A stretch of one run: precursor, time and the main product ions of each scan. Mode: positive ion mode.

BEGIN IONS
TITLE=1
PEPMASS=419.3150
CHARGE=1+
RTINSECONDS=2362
275.128 100
127.022 71
293.175 32
148.966 26
85.051 25
289.148 11
71.049 9
261.144 8
141.057 6
113.048 4
END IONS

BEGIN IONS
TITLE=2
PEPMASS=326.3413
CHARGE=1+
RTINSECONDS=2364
308.348 100
251.203 17
284.321 16
309.299 10
266.300 9
268.160 6
290.325 6
280.289 6
175.171 5
248.184 5
END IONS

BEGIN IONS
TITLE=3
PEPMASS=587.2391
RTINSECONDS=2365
569.638 100
570.304 96
211.243 38
527.514 28
568.658 25
341.990 22
213.239 15
474.423 13
447.708 9
542.849 8
END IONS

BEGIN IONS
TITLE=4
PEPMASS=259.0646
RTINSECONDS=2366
259.065 100
217.018 12
156.960 10
114.913 9
116.968 3
END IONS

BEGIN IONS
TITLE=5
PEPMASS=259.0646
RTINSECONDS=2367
241.142 100
199.189 26
156.988 15
201.122 14
224.134 14
203.223 13
217.078 13
185.131 13
242.203 12
196.028 12
END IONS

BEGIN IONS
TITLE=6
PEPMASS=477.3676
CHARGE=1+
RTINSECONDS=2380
459.367 100
460.351 30
417.345 24
435.361 13
419.404 12
403.278 8
442.420 8
415.441 7
179.194 6
285.288 6
END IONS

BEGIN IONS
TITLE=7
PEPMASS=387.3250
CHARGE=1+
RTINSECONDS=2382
201.085 100
369.346 14
370.393 13
173.049 11
219.168 9
331.234 5
217.191 4
END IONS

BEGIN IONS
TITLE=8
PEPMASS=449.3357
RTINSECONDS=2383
431.370 100
389.271 23
413.393 19
391.292 10
407.431 7
421.429 6
432.347 6
351.424 6
137.059 5
307.183 4
END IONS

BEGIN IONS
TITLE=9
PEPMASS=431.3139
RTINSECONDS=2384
307.237 100
125.041 94
413.464 90
320.968 78
289.223 77
311.330 56
141.060 49
319.062 39
414.379 35
273.120 33
END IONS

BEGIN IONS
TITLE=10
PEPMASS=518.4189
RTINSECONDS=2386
501.406 100
518.424 91
500.501 57
419.397 28
458.264 17
510.220 17
433.211 16
507.132 14
264.237 13
460.366 12
END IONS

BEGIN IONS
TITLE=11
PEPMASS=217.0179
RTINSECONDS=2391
157.094 100
199.122 37
155.060 33
173.126 32
157.997 11
175.864 8
175.151 7
115.152 6
111.106 6
156.063 5
END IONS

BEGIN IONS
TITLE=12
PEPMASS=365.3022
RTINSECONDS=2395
347.270 100
329.370 20
305.189 19
150.925 8
304.375 8
193.120 8
111.078 7
179.224 7
123.054 6
149.107 6
END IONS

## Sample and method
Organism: Homo sapiens
Mass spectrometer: LTQ Orbitrap Velos
Study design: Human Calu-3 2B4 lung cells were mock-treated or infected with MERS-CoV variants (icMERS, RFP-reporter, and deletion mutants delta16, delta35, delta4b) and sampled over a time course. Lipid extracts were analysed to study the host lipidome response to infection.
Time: 0 hours
Method: lipidomics, positive mode
Treatment: mock infection
Material: Calu-3 2B4 cells
Data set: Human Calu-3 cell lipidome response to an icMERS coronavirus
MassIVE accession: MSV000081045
